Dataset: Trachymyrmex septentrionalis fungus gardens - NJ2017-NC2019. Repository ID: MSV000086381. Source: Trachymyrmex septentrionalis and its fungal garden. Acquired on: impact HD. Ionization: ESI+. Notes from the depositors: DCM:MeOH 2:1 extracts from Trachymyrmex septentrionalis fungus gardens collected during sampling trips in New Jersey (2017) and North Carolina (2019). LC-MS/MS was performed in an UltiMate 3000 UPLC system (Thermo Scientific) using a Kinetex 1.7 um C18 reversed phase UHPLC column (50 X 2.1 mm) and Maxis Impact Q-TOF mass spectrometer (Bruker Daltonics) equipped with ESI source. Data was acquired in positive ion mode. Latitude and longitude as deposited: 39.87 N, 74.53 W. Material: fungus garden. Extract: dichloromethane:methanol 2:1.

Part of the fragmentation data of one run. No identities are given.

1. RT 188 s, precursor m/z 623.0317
125.962|0.04
269.922|0.04
289.931|0.07
290.912|0.04
329.948|0.04
331.943|0.13
333.939|0.05
351.950|0.08
353.944|0.05
373.956|0.05
393.963|0.21
413.971|0.14
415.966|0.14
455.982|0.19
457.977|0.06
475.989|0.21
477.985|0.38
478.981|0.04
540.004|0.97
541.006|0.11
558.015|0.33
623.033|1.00

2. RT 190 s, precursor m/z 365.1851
105.038|0.15
107.054|0.36
119.056|0.15
143.058|0.14
147.053|0.19
149.069|0.19
159.056|0.20
159.093|0.15
161.073|0.16
163.051|0.17
167.084|0.15
169.076|0.15
171.089|0.24
197.110|0.18
211.128|0.14
245.137|0.30
253.144|0.14
255.160|0.25
265.145|0.18
267.161|0.14
283.154|0.18
285.168|0.19
291.145|0.15
299.151|0.15
301.167|0.27
347.175|0.13
363.166|0.30
365.183|1.00

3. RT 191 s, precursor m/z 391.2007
93.035|0.07
119.056|0.05
138.977|0.04
145.075|0.06
147.053|0.06
148.996|0.07
151.011|0.05
171.092|0.04
187.125|0.04
193.060|0.04
237.058|0.04
257.101|0.04
275.120|0.04
327.149|0.05
329.121|0.04
333.218|0.06
353.942|0.04
355.178|0.07
373.194|0.19
374.189|0.07
389.184|0.35
391.201|1.00

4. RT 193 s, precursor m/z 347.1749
105.038|0.16
119.054|0.14
121.071|0.13
131.058|0.15
133.075|0.16
145.038|0.16
145.074|0.16
159.054|0.16
159.091|0.16
161.068|0.14
183.093|0.18
185.074|0.18
203.085|0.20
207.097|0.19
223.093|0.24
225.109|0.42
236.102|0.14
237.110|0.16
250.120|0.16
251.127|0.16
265.144|0.69
267.157|0.14
283.119|0.16
283.156|1.00
284.160|0.22
311.152|0.41
329.162|0.27
347.173|0.24

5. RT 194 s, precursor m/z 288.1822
81.034|0.01
105.038|0.02
107.053|0.02
119.056|0.02
143.059|0.02
145.075|0.03
147.091|0.01
148.993|0.01
149.068|0.01
157.075|0.02
159.092|0.02
163.086|0.01
169.077|0.01
171.056|0.01
173.040|0.01
173.106|0.01
174.104|0.02
175.128|0.01
186.106|0.11
187.053|0.01
187.114|0.03
197.112|0.01
200.121|0.02
202.067|0.01
223.127|0.01
227.123|0.01
272.149|0.01
288.182|1.00

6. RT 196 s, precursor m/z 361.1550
107.054|0.10
131.057|0.08
177.031|0.07
197.075|0.07
203.053|0.07
209.077|0.24
211.091|0.07
217.067|0.39
222.086|0.08
223.092|0.13
223.129|0.08
224.101|0.19
229.067|0.09
230.075|0.11
235.131|0.07
243.086|0.07
251.127|0.58
252.128|0.13
255.123|0.08
268.094|0.09
269.139|0.09
279.124|0.14
282.113|0.07
297.136|1.00
298.138|0.12
299.143|0.08
343.145|0.09
361.151|0.08

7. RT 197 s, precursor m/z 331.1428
107.054|0.09
131.057|0.07
145.036|0.12
145.075|0.08
147.054|0.09
147.090|0.11
171.092|0.09
173.037|0.20
181.079|0.07
183.059|0.15
187.053|0.43
188.057|0.13
196.068|0.09
197.074|0.13
199.055|0.08
207.097|0.08
209.077|0.10
223.094|0.07
224.100|0.17
225.073|0.17
225.108|0.54
226.110|0.08
238.080|0.10
249.110|0.14
252.096|0.08
267.123|1.00
268.124|0.14
313.131|0.09

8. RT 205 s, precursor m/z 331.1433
95.051|0.24
131.056|0.15
171.056|0.32
173.036|0.37
183.058|0.24
183.094|0.19
187.053|0.30
189.069|0.16
195.059|0.35
197.077|0.41
199.054|0.25
207.098|0.32
211.055|0.25
211.091|0.33
213.071|0.78
225.072|0.63
225.110|0.68
237.073|0.23
239.089|1.00
240.092|0.17
249.111|0.59
253.070|0.93
253.104|0.19
254.073|0.23
267.085|0.23
267.122|0.79
269.139|0.15
295.118|0.26

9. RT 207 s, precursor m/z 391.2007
107.054|0.03
119.055|0.03
121.072|0.06
143.052|0.02
147.055|0.04
157.076|0.03
159.091|0.02
163.048|0.03
167.082|0.04
173.107|0.02
197.110|0.03
241.177|0.05
269.174|0.05
284.161|0.02
287.187|0.03
311.122|0.02
315.198|0.02
317.157|0.03
329.198|0.03
331.121|0.02
333.200|0.02
345.090|0.02
371.173|0.04
373.189|0.06
375.169|0.03
389.185|0.69
391.201|1.00

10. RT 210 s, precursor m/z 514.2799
125.992|0.30
157.076|0.04
197.112|0.04
208.044|0.31
209.113|0.13
211.127|0.23
212.134|0.05
227.121|0.07
235.129|0.06
253.142|0.18
254.145|0.06
261.151|0.05
267.159|0.07
293.178|0.05
317.213|0.11
335.226|1.00
336.229|0.26
353.237|0.21
354.240|0.05
371.249|0.07
378.170|0.05
460.247|0.20
461.251|0.07
478.260|0.13
496.268|0.09
497.278|0.04
511.298|0.17
512.301|0.09

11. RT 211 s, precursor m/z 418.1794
143.022|0.15
158.035|0.03
203.086|0.11
232.042|0.04
251.127|0.16
252.129|0.03
297.136|1.00
298.139|0.22
326.164|0.06
354.160|0.24
355.162|0.07
372.171|0.14
373.176|0.04
400.168|0.05

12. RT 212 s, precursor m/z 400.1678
133.071|0.08
143.022|0.38
144.025|0.07
145.037|0.08
145.072|0.07
147.088|0.08
158.033|0.09
161.035|0.28
161.072|0.07
161.108|0.09
195.095|0.07
223.130|0.07
232.041|0.13
235.131|0.08
251.127|0.22
265.135|0.08
281.141|0.41
283.152|0.13
297.136|1.00
298.136|0.11
299.143|0.07
301.165|0.07
326.165|0.09
329.165|0.29
354.160|0.29
356.177|0.13
372.174|0.18
373.174|0.07

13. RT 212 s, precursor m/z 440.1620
105.036|0.05
121.071|0.06
123.052|0.06
147.092|0.08
149.032|0.06
155.080|0.06
157.075|0.05
177.066|0.09
193.100|0.06
195.093|0.05
201.071|0.06
207.077|0.05
215.089|0.05
243.122|0.05
255.161|0.05
301.166|0.07
335.168|0.06
365.188|0.06
369.158|0.06
377.197|0.06
401.160|0.06
421.219|0.05
422.184|0.16
424.169|0.13
437.192|0.07
437.242|0.16
438.217|0.09
440.164|1.00

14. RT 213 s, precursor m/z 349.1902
105.038|0.29
107.052|0.39
109.069|0.46
131.057|0.35
133.073|0.36
135.051|0.30
145.074|0.39
147.054|0.47
147.090|0.39
149.070|0.35
157.077|0.31
159.055|0.44
159.091|0.40
161.036|0.51
171.057|0.30
171.094|0.44
173.108|0.45
199.127|0.50
201.071|1.00
225.144|0.47
227.088|0.34
243.158|0.72
283.154|0.33
285.169|0.40
289.166|0.42
329.163|0.33
347.174|0.38
349.188|0.46

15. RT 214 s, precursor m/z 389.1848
93.035|0.06
95.018|0.06
109.068|0.08
135.087|0.06
143.058|0.06
144.062|0.05
145.076|0.08
147.088|0.06
159.089|0.13
161.070|0.07
167.049|0.05
201.069|0.11
207.090|0.06
227.091|0.10
235.078|0.06
283.157|0.10
284.157|0.07
315.145|0.05
329.161|0.06
341.135|0.05
343.182|0.05
353.242|0.10
357.144|0.08
369.161|0.10
371.172|0.07
373.192|0.10
387.170|0.38
389.186|1.00

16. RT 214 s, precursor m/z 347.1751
107.053|0.03
145.038|0.05
145.074|0.12
159.055|0.31
160.060|0.03
161.035|0.28
161.071|0.04
169.077|0.07
171.057|0.11
172.063|0.04
173.072|0.07
185.075|0.08
187.052|0.04
187.090|0.12
188.061|0.03
189.068|0.03
199.091|0.04
201.070|1.00
202.074|0.12
213.071|0.17
214.076|0.03
219.082|0.12
227.088|0.35
228.092|0.06
265.144|0.08
283.156|0.13
329.163|0.23
330.168|0.04

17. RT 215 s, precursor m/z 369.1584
105.036|0.06
107.054|0.07
119.057|0.07
121.071|0.06
131.058|0.07
135.051|0.09
145.074|0.14
147.090|0.11
157.076|0.07
159.093|0.14
161.108|0.07
173.073|0.07
173.108|0.09
183.093|0.06
187.091|0.08
187.126|0.07
199.127|0.07
201.071|0.08
239.161|0.07
241.142|0.07
257.174|0.10
267.158|0.08
269.176|0.09
285.171|0.07
287.185|0.13
303.180|0.07
367.199|0.06
369.159|1.00

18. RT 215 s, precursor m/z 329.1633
95.051|0.10
130.094|0.10
143.058|0.09
145.073|0.22
147.054|0.21
157.075|0.11
159.055|0.25
161.033|0.16
161.072|0.11
166.098|0.13
171.056|0.13
172.063|0.10
173.072|0.18
184.110|0.12
201.071|1.00
202.074|0.23
211.091|0.20
213.071|0.21
225.108|0.12
227.089|0.42
228.090|0.09
237.145|0.12
265.143|0.11
267.158|0.16
283.156|0.16
285.171|0.12
314.163|0.17
329.160|0.16

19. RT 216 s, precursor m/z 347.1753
107.054|0.05
131.057|0.04
143.058|0.04
145.038|0.04
145.074|0.12
159.056|0.30
161.035|0.28
161.071|0.06
169.077|0.09
171.057|0.13
172.064|0.05
173.072|0.12
185.074|0.10
187.090|0.11
188.061|0.06
189.068|0.04
199.089|0.05
201.070|1.00
202.073|0.13
213.072|0.17
219.083|0.11
227.088|0.34
228.092|0.05
241.143|0.04
265.143|0.10
283.156|0.13
329.163|0.19
330.166|0.04

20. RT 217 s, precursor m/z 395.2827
91.020|0.06
93.036|0.05
95.051|0.07
97.032|0.07
107.052|0.06
109.033|0.06
109.069|0.07
119.054|0.13
121.072|0.12
123.051|0.08
125.066|0.05
131.057|0.06
145.078|0.13
147.054|0.06
147.089|0.10
159.092|0.09
165.068|0.06
173.106|0.10
187.125|0.07
217.103|0.08
223.129|0.06
269.177|0.07
293.125|0.07
297.137|0.05
299.157|0.05
375.203|0.15
376.209|0.05
393.216|1.00

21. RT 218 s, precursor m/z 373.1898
81.034|0.02
95.051|0.04
107.052|0.03
119.056|0.02
121.035|0.02
121.070|0.04
123.047|0.02
129.039|0.02
145.077|0.03
148.095|0.02
149.110|0.02
154.052|0.02
157.036|0.02
159.091|0.03
161.072|0.02
171.054|0.02
173.031|0.02
185.074|0.02
211.130|0.02
251.138|0.02
269.173|0.02
297.138|0.02
297.171|0.02
331.143|0.02
353.235|0.02
371.174|0.06
371.253|0.04
373.190|1.00

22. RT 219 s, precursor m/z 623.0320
269.922|0.04
287.934|0.04
289.930|0.05
290.913|0.04
291.925|0.04
329.947|0.05
331.943|0.13
351.950|0.08
353.945|0.05
373.954|0.05
393.963|0.21
395.960|0.04
413.970|0.12
415.966|0.14
455.983|0.18
457.978|0.06
475.988|0.21
477.985|0.35
478.979|0.04
540.004|0.90
541.007|0.11
558.015|0.30
623.031|1.00

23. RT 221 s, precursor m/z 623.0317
125.962|0.04
269.922|0.05
287.934|0.05
289.929|0.08
290.914|0.06
291.925|0.04
311.935|0.04
329.947|0.04
331.943|0.13
333.938|0.04
351.950|0.10
352.934|0.04
353.945|0.04
373.954|0.04
393.963|0.24
395.959|0.04
413.970|0.14
415.967|0.12
455.982|0.20
457.977|0.07
475.990|0.20
477.985|0.38
478.983|0.05
540.004|1.00
541.006|0.10
558.015|0.32
559.014|0.04
623.032|0.98

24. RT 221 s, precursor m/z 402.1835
107.052|0.04
119.056|0.05
131.058|0.04
145.038|0.31
145.073|0.04
146.044|0.04
147.055|0.15
147.090|0.05
159.054|0.04
159.092|0.05
171.091|0.04
183.096|0.05
197.111|0.05
199.054|0.05
201.105|0.04
205.103|0.04
223.134|0.04
225.149|0.05
238.119|0.06
253.142|0.38
254.146|0.07
281.138|0.09
299.115|0.21
299.150|1.00
300.120|0.05
300.154|0.21
327.146|0.13
328.154|0.04

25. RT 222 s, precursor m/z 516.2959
121.071|0.07
125.992|0.41
131.058|0.06
133.071|0.06
147.091|0.06
147.978|1.00
159.090|0.06
171.091|0.05
185.111|0.08
191.121|0.07
208.045|0.32
209.113|0.06
213.109|0.06
213.148|0.06
319.231|0.10
337.242|0.36
338.244|0.08
355.255|0.17
394.265|0.06
462.261|0.23
463.266|0.06
480.276|0.19
481.273|0.06
502.258|0.08
513.274|0.07
513.313|0.19
514.315|0.08
516.301|0.06

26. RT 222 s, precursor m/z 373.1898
123.050|0.03
131.057|0.03
149.109|0.02
151.013|0.02
151.049|0.02
159.094|0.03
161.109|0.03
167.086|0.02
173.112|0.03
187.127|0.02
189.066|0.02
195.096|0.03
205.105|0.02
209.115|0.03
211.127|0.02
214.109|0.03
217.061|0.02
249.146|0.04
267.124|0.02
273.172|0.02
295.161|0.03
311.727|0.02
317.120|0.03
355.174|0.03
371.174|0.07
373.190|1.00

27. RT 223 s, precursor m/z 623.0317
269.923|0.04
287.934|0.05
289.930|0.07
290.912|0.04
291.926|0.04
309.940|0.04
329.948|0.04
331.943|0.12
333.939|0.04
351.951|0.10
353.947|0.04
373.955|0.05
393.963|0.22
395.960|0.05
413.970|0.13
415.965|0.12
455.983|0.16
457.979|0.07
475.989|0.22
477.985|0.35
540.004|0.92
541.006|0.09
558.015|0.28
623.032|1.00

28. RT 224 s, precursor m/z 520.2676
147.978|1.00
148.978|0.03
149.975|0.04
393.233|0.13
394.242|0.03
502.262|0.04
517.310|0.06
518.254|0.12
520.268|0.18

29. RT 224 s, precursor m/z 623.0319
125.962|0.04
269.923|0.04
287.934|0.04
289.930|0.06
290.914|0.04
291.926|0.04
331.943|0.10
333.938|0.05
351.951|0.09
353.948|0.04
393.963|0.21
413.970|0.15
415.966|0.12
455.983|0.20
457.979|0.06
475.989|0.21
477.985|0.35
478.985|0.04
540.005|0.93
541.006|0.10
558.016|0.31
623.032|1.00

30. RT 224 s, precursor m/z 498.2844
109.070|0.03
119.055|0.03
125.993|1.00
126.995|0.04
127.988|0.05
131.058|0.03
147.089|0.03
159.092|0.08
161.107|0.04
319.228|0.04
335.225|0.04
337.242|0.15
338.243|0.04
353.238|0.06
355.252|0.13
480.273|0.03
496.270|0.08

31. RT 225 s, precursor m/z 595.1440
119.019|0.04
147.017|0.61
148.021|0.09
165.029|0.04
287.041|1.00
288.045|0.16

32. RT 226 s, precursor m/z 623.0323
147.018|0.04
269.922|0.04
287.935|0.05
289.930|0.05
290.914|0.04
317.054|0.05
329.948|0.04
331.943|0.09
351.952|0.07
353.946|0.04
393.963|0.20
395.959|0.03
413.969|0.13
415.966|0.12
455.981|0.18
457.980|0.05
475.990|0.19
477.985|0.34
478.985|0.04
540.004|0.88
541.006|0.09
558.015|0.30
623.032|1.00

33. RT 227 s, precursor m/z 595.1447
147.018|0.71
148.020|0.06
165.029|0.04
287.042|1.00
288.045|0.22
593.329|0.08

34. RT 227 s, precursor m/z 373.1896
93.034|0.05
107.054|0.06
119.056|0.05
143.059|0.05
145.076|0.07
147.056|0.08
157.076|0.07
161.070|0.05
173.075|0.05
247.918|0.05
251.128|0.04
269.137|0.04
297.981|0.07
327.143|0.05
331.175|0.05
355.178|0.11
371.169|0.12
373.189|1.00

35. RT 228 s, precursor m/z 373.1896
81.035|0.05
93.034|0.06
105.040|0.05
121.070|0.04
133.073|0.04
135.013|0.04
143.057|0.06
145.074|0.04
147.091|0.05
159.093|0.09
163.087|0.08
173.108|0.11
187.090|0.04
199.129|0.05
251.119|0.04
254.910|0.04
265.112|0.04
269.143|0.04
297.975|0.06
327.142|0.04
355.174|0.12
371.175|0.15
373.190|1.00

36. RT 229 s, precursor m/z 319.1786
91.019|0.11
107.052|0.16
117.038|0.16
119.056|0.19
129.042|0.20
131.057|0.24
133.073|0.11
145.074|0.12
147.053|0.09
147.090|0.13
157.075|0.20
159.093|0.24
171.056|0.13
171.092|0.14
173.108|0.13
183.091|0.09
185.111|0.12
187.054|0.10
189.033|1.00
190.037|0.10
191.044|0.10
195.097|0.13
197.109|0.15
201.035|0.23
215.051|0.49
216.051|0.09
300.152|0.10
317.181|0.31

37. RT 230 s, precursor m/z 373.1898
105.037|0.04
111.013|0.04
121.073|0.04
133.034|0.06
157.075|0.04
163.049|0.03
163.084|0.04
169.073|0.04
201.143|0.03
209.102|0.03
215.125|0.04
269.137|0.04
269.177|0.06
327.154|0.04
331.175|0.04
334.158|0.04
343.142|0.04
355.173|0.08
357.206|0.04
371.173|0.10
373.190|1.00

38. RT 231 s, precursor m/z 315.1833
129.041|0.17
143.059|0.22
145.037|0.13
145.074|0.11
147.054|0.17
155.060|0.18
157.040|0.14
157.076|0.14
169.077|0.12
171.057|0.35
175.088|0.19
181.078|0.20
183.093|0.15
189.069|1.00
189.105|0.15
195.095|0.66
196.101|0.11
201.071|0.15
209.113|0.26
211.127|0.10
213.107|0.15
215.087|0.19
223.129|0.20
227.124|0.18
251.163|0.69
252.167|0.12
269.176|0.69
270.177|0.10

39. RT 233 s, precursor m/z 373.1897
81.032|0.03
109.071|0.02
121.071|0.03
129.041|0.02
131.058|0.03
133.073|0.02
145.075|0.02
147.054|0.04
147.089|0.02
157.078|0.02
159.091|0.04
171.096|0.02
195.098|0.03
199.092|0.03
211.131|0.02
215.122|0.03
247.916|0.02
251.161|0.03
252.173|0.02
267.155|0.02
269.176|0.04
287.187|0.02
297.170|0.02
315.141|0.03
315.180|0.05
357.193|0.04
371.172|0.07
373.189|1.00

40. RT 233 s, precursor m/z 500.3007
125.993|0.54
133.072|0.10
135.089|0.13
147.090|0.14
149.105|0.13
161.108|0.18
163.087|0.09
163.125|0.08
173.109|0.10
175.126|0.13
177.104|0.11
185.109|0.08
189.143|0.10
199.127|0.08
201.143|0.40
208.044|0.35
215.160|0.26
243.195|0.08
288.111|0.10
321.247|0.19
322.252|0.08
337.240|0.09
339.258|0.35
340.260|0.14
462.260|0.17
464.277|1.00
465.283|0.27
466.284|0.09

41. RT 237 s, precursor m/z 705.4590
145.074|0.08
159.093|0.10
161.108|0.04
173.109|0.11
175.123|0.04
193.100|0.07
207.119|0.06
213.143|0.04
243.193|0.06
253.179|0.33
271.191|1.00
272.194|0.22
273.204|0.06
281.175|0.08
289.202|0.81
290.206|0.17
291.217|0.13
299.187|0.95
300.191|0.22
317.199|0.55
318.203|0.13
335.211|0.27
336.214|0.07
337.167|0.05
355.179|0.21
356.182|0.04
375.206|0.17
376.210|0.05

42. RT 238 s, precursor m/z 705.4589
145.074|0.05
159.093|0.04
173.110|0.06
193.102|0.05
253.180|0.14
254.181|0.03
271.190|0.43
272.195|0.07
281.179|0.04
289.202|0.31
290.207|0.08
291.216|0.04
299.187|0.38
300.191|0.10
317.199|0.18
331.180|0.05
335.209|0.12
337.168|0.08
353.162|0.39
354.165|0.11
355.178|0.34
356.181|0.06
371.174|0.06
373.189|0.14
374.191|0.04
375.205|1.00
376.208|0.26
377.213|0.04

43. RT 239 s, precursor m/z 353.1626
95.052|0.07
105.037|0.07
107.053|0.05
119.054|0.06
121.071|0.14
131.056|0.07
133.072|0.07
135.052|0.11
135.088|0.10
143.059|0.06
145.073|0.06
147.090|0.10
159.091|0.10
161.109|0.05
163.125|0.06
171.092|0.10
173.109|0.14
175.088|0.10
183.096|0.05
185.114|0.07
241.179|0.06
251.163|0.06
269.175|0.07
287.186|0.08
305.198|0.06
315.183|0.06
337.169|0.11
353.163|1.00

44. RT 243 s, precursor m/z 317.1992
145.039|0.05
157.040|0.09
159.055|0.04
171.056|0.10
173.035|0.03
187.053|1.00
188.057|0.13
199.054|0.17
203.086|0.04
213.071|0.25
227.125|0.05
269.138|0.04
315.147|0.04

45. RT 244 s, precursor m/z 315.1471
145.038|0.04
157.039|0.10
159.055|0.05
171.056|0.09
173.035|0.04
187.053|1.00
188.057|0.11
199.054|0.15
213.071|0.26
214.075|0.04
227.124|0.04
269.138|0.05
315.146|0.06

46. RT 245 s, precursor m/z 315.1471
145.038|0.05
157.039|0.11
159.056|0.05
171.057|0.11
173.036|0.04
187.053|1.00
188.057|0.13
199.054|0.18
213.072|0.22
214.075|0.05
227.123|0.04
269.139|0.04
300.050|0.04
315.147|0.08

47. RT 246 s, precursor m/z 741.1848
119.019|0.06
147.017|1.00
148.021|0.11
165.030|0.03
287.041|0.30
288.046|0.05

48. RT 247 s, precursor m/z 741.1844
119.019|0.06
147.017|1.00
148.021|0.11
165.031|0.03
287.041|0.34
288.044|0.05

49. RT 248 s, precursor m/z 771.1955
145.001|0.14
147.017|0.48
148.020|0.03
177.031|1.00
178.035|0.12
287.041|0.34
288.044|0.03
317.054|0.07

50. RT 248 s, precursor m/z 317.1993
95.051|0.04
105.037|0.06
109.069|0.04
123.087|0.05
131.058|0.04
133.071|0.09
145.073|0.07
147.054|0.05
147.090|0.07
157.075|0.06
171.092|0.05
173.110|0.06
175.088|0.06
183.095|0.06
187.051|0.07
195.094|0.04
251.165|0.05
254.043|0.04
255.046|0.04
257.024|0.04
269.177|0.06
271.189|0.06
272.051|0.08
299.041|0.15
300.049|1.00
301.054|0.16
315.074|0.31
317.200|0.04

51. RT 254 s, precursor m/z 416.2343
69.031|0.05
107.054|0.05
109.068|0.07
119.057|0.04
121.071|0.03
135.052|0.03
145.074|0.03
147.090|0.03
159.090|0.04
161.071|0.03
161.106|0.04
163.087|0.04
163.120|0.05
171.090|0.03
187.089|0.04
199.130|0.03
225.147|0.03
245.213|0.05
268.164|0.03
269.186|0.04
285.171|0.03
287.187|0.04
341.201|0.04
388.212|0.03
397.303|0.07
406.223|0.04
414.222|0.04
416.234|1.00
